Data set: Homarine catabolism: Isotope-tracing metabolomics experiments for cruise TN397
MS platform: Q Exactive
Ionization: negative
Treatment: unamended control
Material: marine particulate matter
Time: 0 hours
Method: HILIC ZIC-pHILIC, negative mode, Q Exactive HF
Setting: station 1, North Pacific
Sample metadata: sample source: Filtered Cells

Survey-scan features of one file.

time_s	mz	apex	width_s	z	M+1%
438	95.9791	5.2e5	8	-	-
438	61.0042	9.9e4	23	-	-
438	176.0573	5.5e4	27	-	-
438	199.1702	4.7e4	7	-	-
438	215.0096	4.3e4	10	-	-
439	96.9763	3.6e5	8	-	-
439	213.0892	7.7e4	10	-	-
439	211.0735	6.0e4	12	-	-
439	230.1049	5.7e4	12	-	-
439	171.1384	5.4e4	10	-	-
441	78.9657	6.7e4	25	-	-
441	61.0059	4.6e4	10	-	-
443	157.0114	5.5e4	24	-	-
444	61.0271	1.2e5	66	-	-
445	96.9763	3.2e5	5	-	-
445	211.9121	5.1e4	6	-	-
445	61.9695	5.1e4	5	-	-
446	248.7664	5.4e4	5	-	-
446	94.9307	5.3e4	4	-	-
446	203.0934	4.7e4	5	-	-
447	239.1401	6.0e4	16	-	-
447	61.0175	4.6e5	9	-	-
449	95.9791	5.3e5	8	-	-
449	61.0431	5.5e4	9	-	-
449	293.1763	5.0e4	5	-	-
451	172.9573	4.0e5	39	-	-
452	162.0414	2.2e5	27	-	-
452	116.9275	1.6e5	28	-	-
452	61.0043	1.0e5	7	-	-
453	173.9570	5.1e4	27	-	-
454	80.9157	4.3e5	5	-	-
455	96.0444	6.8e4	8	-	-
455	206.0464	4.4e4	19	-	-
455	199.1701	4.3e4	8	-	-
456	115.0058	6.4e4	13	-	-
457	114.9353	6.0e4	18	-	-
458	122.0350	5.5e5	8	-	-
458	147.0668	5.0e5	7	-	-
458	135.0667	5.0e5	5	-	-
458	150.0665	4.7e5	9	-	-
458	175.0620	4.3e5	5	-	-
458	108.0193	4.0e5	7	-	-
458	134.0715	3.7e5	5	-	-
458	108.0557	3.7e5	6	-	-
458	173.0827	3.4e5	5	-	-
458	138.0664	3.3e5	7	-	-
458	162.0666	3.2e5	5	-	-
458	149.0461	3.2e5	5	-	-
458	177.0777	3.0e5	6	-	-
458	160.0622	2.9e5	5	-	-
458	86.0236	2.9e5	5	-	-
458	84.0192	2.6e5	5	-	-
458	202.0732	2.6e5	5	-	-
458	200.0939	2.5e5	5	-	-
458	179.0569	2.5e5	4	-	-
458	225.0893	2.2e5	4	-	-
458	184.0623	2.0e5	5	-	-
458	112.0398	1.9e5	4	-	-
458	158.0465	1.8e5	4	-	-
458	104.0244	1.8e5	5	-	-
458	94.0400	1.8e5	5	-	-
458	178.0616	1.7e5	4	-	-
458	98.0349	1.6e5	5	-	-
458	216.0891	1.6e5	5	-	-
458	119.0479	1.6e5	7	-	-
458	126.0663	1.5e5	4	-	-
458	190.0730	1.5e5	11	-	-
458	173.0463	1.5e5	5	-	-
458	187.0620	1.5e5	8	-	-
458	137.0459	1.4e5	5	-	-
458	99.0553	1.4e5	6	-	-
458	191.0934	1.3e5	5	-	-
458	199.0735	1.3e5	4	-	-
458	94.0036	1.3e5	5	-	-
458	117.0194	1.2e5	5	-	-
458	151.0617	1.2e5	7	-	-
458	112.0505	1.2e5	5	-	-
458	164.0459	1.2e5	7	-	-
458	139.0505	1.1e5	5	-	-
458	215.1049	1.1e5	4	-	-
458	154.0613	1.0e5	5	-	-
458	150.0300	9.4e4	8	-	-
458	80.0243	9.3e4	5	-	-
458	110.0237	8.0e4	6	-	-
458	203.0934	8.0e4	8	-	-
458	137.0712	7.7e4	6	-	-
458	191.0570	7.5e4	8	-	-
458	93.0447	7.4e4	30	-	-
458	110.0713	7.3e4	7	-	-
458	79.0290	7.1e4	16	-	-
458	471.9435	7.0e4	12	-	-
458	230.1047	7.0e4	5	-	-
458	228.0890	6.8e4	10	-	-
458	176.0824	6.6e4	15	-	-
458	149.0825	6.5e4	10	-	-
458	114.0550	6.4e4	5	-	-
458	211.0736	6.3e4	14	-	-
458	115.0291	5.8e4	14	-	-
458	229.0844	5.8e4	5	-	-
458	96.0192	5.7e4	15	-	-
458	169.0514	5.5e4	12	-	-
458	61.0102	4.4e4	10	-	-
458	226.8765	4.3e4	7	-	-
458	95.0240	4.3e5	15	-	-
458	172.0623	2.4e5	5	-	-
458	189.0777	1.9e5	13	-	-
458	133.0398	1.9e5	6	-	-
458	174.0779	1.7e5	5	-	-
458	161.0462	1.6e5	8	-	-
458	152.0458	1.3e5	6	-	-
458	110.0430	1.2e5	8	-	-
458	109.0509	1.2e5	5	-	-
458	201.0778	1.0e5	6	-	-
458	174.0667	9.5e4	8	-	-
458	201.0890	9.2e4	5	-	-
458	178.0729	8.4e4	5	-	-
458	158.0352	8.1e4	7	-	-
458	187.0733	7.0e4	13	-	-
458	213.0890	6.8e4	19	-	-
458	126.0299	6.7e4	13	-	-
458	218.1046	6.4e4	5	-	-
458	108.0444	5.5e4	8	-	-
459	116.0343	6.7e4	29	-	-
459	117.0911	6.5e4	17	-	-
459	139.9372	5.0e4	5	-	-
459	239.1062	4.6e4	27	-	-
460	228.0698	4.6e4	6	-	-
461	140.9183	3.8e5	5	-	-
461	180.0523	5.7e4	13	-	-
461	157.0114	5.7e4	12	-	-
467	80.0107	7.2e4	14	-	-
468	188.0575	4.5e4	5	-	-
468	76.9869	3.4e5	6	-	-
468	100.0029	5.4e4	36	-	-
470	77.9685	5.7e4	72	-	-
470	330.8617	5.0e4	11	-	-
471	61.0430	7.4e4	9	-	-
471	71.0127	7.3e4	26	-	-
471	255.8820	6.3e4	4	-	-
473	213.0733	9.8e4	19	-	-
473	356.8761	7.2e4	6	-	-
475	61.0365	9.3e4	13	-	-
475	305.6794	5.6e4	17	-	-
476	115.0390	8.8e4	104	-	-
476	72.0079	8.6e4	10	-	-
476	417.2287	6.5e4	17	-	-
479	61.0018	4.8e5	8	-	-
479	208.1102	2.5e5	14	-	-
479	80.8773	2.4e5	9	-	-
479	116.0707	2.0e5	12	-	-
479	78.8808	1.9e5	9	-	-
479	303.8867	1.4e5	42	-	-
479	277.9223	1.1e5	12	-	-
479	78.9047	8.8e4	13	-	-
479	117.0910	5.5e4	8	-	-
479	235.1213	5.4e4	6	-	-
480	182.8244	4.0e5	43	-	-
480	61.1154	3.3e5	28	-	-
480	301.8889	1.6e5	16	-	-
480	218.8960	9.1e4	42	-	-
480	178.0716	2.8e5	12	-	-
480	160.8423	1.5e5	37	-	-
482	102.0550	2.0e5	102	-	-
482	61.9982	1.5e5	153	-	-
482	158.8443	9.7e4	38	-	-
482	215.1001	9.1e4	10	-	-
482	174.9061	6.7e4	22	-	-
482	356.8763	5.4e4	11	-	-
483	195.9975	1.4e5	11	-	-
483	61.0270	1.2e5	21	-	-
483	162.0778	8.8e4	20	-	-
483	61.0431	8.2e4	9	-	-
483	137.0460	8.1e4	16	-	-
483	80.9291	1.1e5	38	-	-
483	123.8666	5.4e4	5	-	-
484	180.8264	2.2e5	30	-	-
484	197.9954	1.4e5	11	-	-
484	301.6835	9.3e4	49	-	-
484	358.8739	8.6e4	13	-	-
485	146.0352	1.0e5	14	-	-
485	139.0157	9.2e4	16	-	-
486	131.0354	5.5e5	18	-	-
486	111.0554	3.8e5	35	-	-
486	138.0664	2.6e5	9	-	-
486	135.0668	2.3e5	5	-	-
486	146.0715	2.0e5	21	-	-
486	121.0397	1.9e5	12	-	-
486	173.0827	1.8e5	27	-	-
486	165.0775	1.6e5	7	-	-
486	160.0621	1.5e5	10	-	-
486	139.0504	1.4e5	5	-	-
486	152.0458	1.4e5	13	-	-
486	61.0043	1.4e5	23	-	-
486	174.0778	1.3e5	15	-	-
486	202.0732	1.2e5	9	-	-
486	104.0243	1.2e5	12	-	-
486	200.0939	1.1e5	18	-	-
486	117.0194	1.1e5	5	-	-
486	96.0081	9.0e4	7	-	-
486	123.0191	8.7e4	9	-	-
486	185.0828	8.5e4	14	-	-
486	158.0465	8.4e4	16	-	-
486	148.0621	8.1e4	10	-	-
486	129.0548	6.9e4	8	-	-
486	210.0784	6.2e4	9	-	-
486	188.0934	6.1e4	9	-	-
486	101.0346	5.6e4	6	-	-
487	82.0287	5.0e5	38	-	-
487	86.0236	4.4e5	60	-	-
487	66.0085	4.1e5	7	-	-
487	76.9869	3.7e5	6	-	-
487	108.0193	3.0e5	7	-	-
487	119.0605	1.0e5	34	-	-
487	95.0603	6.9e4	18	-	-
487	225.0892	6.8e4	7	-	-
488	65.9974	3.0e5	10	-	-
488	180.8415	2.9e5	48	-	-
488	93.0083	2.7e5	7	-	-
488	99.0189	2.5e5	41	-	-
488	140.0458	1.0e5	13	-	-
489	137.0347	1.6e5	9	-	-
489	73.0158	1.3e5	28	-	-
489	94.9127	1.3e5	22	-	-
489	267.0738	1.0e5	13	-	-
489	303.6815	9.9e4	56	-	-
489	108.0386	8.5e4	18	-	-
489	116.0343	7.4e4	9	-	-
490	178.8436	2.4e5	44	-	-
490	112.0395	5.7e4	10	-	-
491	184.8224	1.7e5	46	-	-
492	177.8690	8.0e4	26	-	-
493	92.0495	1.3e5	49	-	-
493	135.0303	1.2e5	28	-	-
493	77.9684	5.9e4	11	-	-
495	155.0012	2.6e5	8	-	-
495	262.7388	1.1e5	16	-	-
495	78.9307	9.2e4	34	-	-
496	96.9838	1.1e5	78	-	-
496	264.7368	1.0e5	17	-	-
496	213.0736	9.3e4	8	-	-
496	157.0115	7.3e4	39	-	-
497	76.0028	1.7e5	8	-	-
497	61.0367	1.3e5	20	-	-
497	61.0271	1.2e5	30	-	-
497	165.0775	7.6e4	4	-	-
497	164.0822	7.6e4	22	-	-
497	150.0302	5.7e4	8	-	-
498	214.0801	1.1e5	26	-	-
498	290.0072	1.0e5	39	-	-
498	162.8403	1.0e5	30	-	-
498	138.0188	9.4e4	42	-	-
498	305.6796	6.8e4	11	-	-
501	292.0052	8.7e4	51	-	-
502	96.9763	4.8e5	100	-	-
502	63.9995	1.1e5	146	-	-
502	176.9042	1.0e5	48	-	-
502	78.8807	9.9e4	11	-	-
502	253.8837	9.4e4	54	-	-
502	80.9547	6.9e4	7	-	-
502	91.0389	6.0e4	23	-	-
504	61.0360	1.4e5	26	-	-
504	158.0465	7.8e4	17	-	-
504	71.0127	7.2e4	47	-	-
506	76.9869	2.3e5	9	-	-
506	101.0346	7.2e4	39	-	-
506	203.0934	7.1e4	7	-	-
506	94.0395	6.4e4	6	-	-
507	160.0509	1.3e5	25	-	-
507	137.0460	6.3e4	6	-	-
507	123.0666	6.1e4	12	-	-
507	117.0449	5.9e4	10	-	-
507	112.0142	5.6e4	157	-	-
509	61.0175	5.2e5	9	-	-
509	115.0754	2.6e5	138	-	-
509	91.0210	2.5e5	98	-	-
509	255.8818	8.4e4	20	-	-
509	356.8760	5.1e4	9	-	-
510	61.0016	2.1e5	7	-	-
510	61.0042	1.3e5	16	-	-
510	136.0395	1.2e5	12	-	-
510	72.0080	9.5e4	39	-	-
510	100.0029	7.3e4	17	-	-
510	112.0394	6.8e4	7	-	-
510	142.0402	6.3e4	10	-	-
510	84.0273	5.9e4	16	-	-
511	214.0804	8.2e4	19	-	-
511	284.2679	6.5e4	31	-	-
511	95.0603	6.4e4	14	-	-
512	201.0777	7.0e4	9	-	-
512	228.0890	6.8e4	4	-	-
512	158.0716	6.5e4	8	-	-
512	191.0570	4.8e4	5	-	-
513	471.9434	5.7e4	13	-	-
514	156.0560	6.8e4	28	-	-
514	165.0187	5.7e4	26	-	-
515	172.9574	1.3e5	22	-	-
515	330.8618	9.6e4	6	-	-
515	174.0667	6.3e4	13	-	-
516	74.9927	1.3e5	54	-	-
516	82.9598	6.2e4	30	-	-
517	174.9062	1.1e5	43	-	-
517	79.9562	5.1e4	20	-	-
518	61.0048	8.7e4	7	-	-
519	214.0809	1.0e5	11	-	-
519	135.9701	6.2e4	37	-	-
519	151.0618	5.4e4	6	-	-
519	129.0297	5.2e4	26	-	-
519	117.0186	4.7e4	15	-	-
519	213.0873	4.4e4	11	-	-
520	141.0007	9.0e4	22	-	-
520	332.8598	8.5e4	44	-	-
520	78.9657	6.0e4	24	-	-
520	115.0503	4.3e4	6	-	-
521	85.0396	5.1e4	13	-	-
521	116.0707	5.8e4	29	-	-
522	77.9685	6.8e4	41	-	-
525	74.9608	5.4e4	35	-	-
527	76.9869	3.9e5	4	-	-
527	180.0522	1.3e5	11	-	-
527	117.0448	6.4e4	14	-	-
527	129.0548	5.2e4	36	-	-
527	185.9491	4.8e4	28	-	-
527	122.0714	4.6e4	15	-	-
528	96.0193	5.0e4	16	-	-
529	138.8744	8.5e4	42	-	-
529	79.0290	5.7e4	34	-	-
530	96.0080	9.9e4	15	-	-
530	138.0300	7.3e4	55	-	-
531	127.0504	8.2e4	27	-	-
531	154.0613	6.5e4	8	-	-
531	85.0396	5.0e4	14	-	-
531	115.0139	4.3e4	8	-	-
531	93.0276	4.3e4	8	-	-
532	61.0047	1.0e5	4	-	-
532	136.8766	9.4e4	36	-	-
532	182.9296	7.1e4	27	-	-
533	163.0618	5.4e5	14	-	-
533	118.0401	5.3e5	7	-	-
533	130.0401	5.2e5	11	-	-
533	107.0434	5.0e5	32	-	-
533	157.0513	5.0e5	10	-	-
533	159.0669	4.9e5	9	-	-
533	171.0670	4.9e5	9	-	-
533	147.0668	4.1e5	7	-	-
533	175.0620	3.8e5	5	-	-
533	61.0012	3.8e5	23	-	-
533	108.0193	3.2e5	10	-	-
533	90.0087	3.2e5	16	-	-
533	135.0667	3.0e5	5	-	-
533	149.0461	2.8e5	5	-	-
533	186.0780	2.8e5	11	-	-
533	146.0715	2.7e5	7	-	-
533	144.0559	2.4e5	6	-	-
533	173.0826	2.3e5	6	-	-
533	177.0776	2.2e5	7	-	-
533	160.0622	2.1e5	4	-	-
533	172.0622	2.0e5	9	-	-
533	98.0237	2.0e5	41	-	-
533	84.0192	2.0e5	10	-	-
533	116.0244	2.0e5	18	-	-
533	200.0938	1.9e5	7	-	-
533	121.0398	1.8e5	19	-	-
533	119.0241	1.8e5	7	-	-
533	189.0777	1.8e5	8	-	-
533	225.0892	1.7e5	4	-	-
533	198.0782	1.7e5	8	-	-
533	179.0568	1.7e5	5	-	-
533	202.0731	1.7e5	5	-	-
533	184.0624	1.6e5	5	-	-
533	137.0348	1.5e5	13	-	-
533	173.0462	1.5e5	16	-	-
533	125.0347	1.5e5	25	-	-
533	158.0465	1.5e5	7	-	-
533	174.0779	1.4e5	4	-	-
533	185.0826	1.4e5	7	-	-
533	187.0621	1.4e5	7	-	-
533	161.0826	1.4e5	11	-	-
533	162.0778	1.3e5	10	-	-
533	98.0349	1.3e5	10	-	-
533	172.0278	1.2e5	6	-	-
533	146.0352	1.2e5	7	-	-
533	216.0890	1.2e5	7	-	-
533	104.0243	1.1e5	12	-	-
533	166.0617	1.1e5	8	-	-
533	201.0777	1.1e5	8	-	-
533	152.0458	1.1e5	22	-	-
533	140.0457	1.1e5	11	-	-
533	80.0243	1.1e5	12	-	-
533	109.0509	1.1e5	7	-	-
533	164.0458	1.1e5	8	-	-
533	94.0036	1.1e5	6	-	-
533	117.0196	1.0e5	5	-	-
533	190.0731	9.7e4	14	-	-
533	137.0460	9.5e4	25	-	-
533	139.0504	9.4e4	14	-	-
533	120.0193	9.1e4	34	-	-
533	151.0617	8.6e4	22	-	-
533	211.0736	8.0e4	14	-	-
533	94.0400	7.8e4	13	-	-
533	123.0190	7.4e4	21	-	-
